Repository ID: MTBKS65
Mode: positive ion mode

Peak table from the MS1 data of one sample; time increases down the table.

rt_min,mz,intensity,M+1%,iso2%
24.58,469.347,1.1e4,-,-
24.58,1120.646,5.0e3,-,-
24.61,189.018,1.1e4,-,-
24.64,382.029,1.7e4,-,-
24.64,198.185,1.0e4,-,-
24.64,199.029,8.6e3,-,-
24.64,224.011,8.4e3,-,-
24.64,304.645,7.1e3,-,-
24.69,189.015,1.3e4,-,-
24.69,611.276,6.7e3,-,-
24.72,405.459,8.0e3,-,-
24.72,810.452,6.7e3,-,-
24.75,539.633,1.1e4,-,-
24.75,359.752,1.1e4,-,-
24.75,612.289,1.0e4,-,-
24.80,188.016,2.0e4,-,-
24.80,188.019,2.0e4,-,-
24.80,382.029,1.9e4,-,-
24.80,249.206,1.7e4,-,-
24.83,224.185,1.4e4,-,-
24.83,360.150,1.3e4,-,-
24.83,540.604,1.1e4,52,-
24.83,117.590,9.4e3,-,-
24.86,1132.737,1.1e4,-,-
24.86,223.458,1.0e4,-,-
24.86,224.012,8.7e3,-,-
24.86,810.953,6.9e3,-,-
24.89,539.613,1.3e4,-,-
24.89,377.046,7.5e3,-,-
24.95,224.185,1.4e4,-,-
24.98,359.748,1.4e4,-,-
24.98,308.000,1.1e4,-,-
24.98,811.878,1.0e4,-,-
24.98,1140.652,1.0e4,-,-
24.98,379.043,7.6e3,-,-
25.03,811.400,2.7e4,-,-
25.06,493.116,9.8e3,-,-
25.06,324.207,9.0e3,-,-
25.06,1118.764,8.7e3,-,-
25.14,541.280,2.6e4,-,-
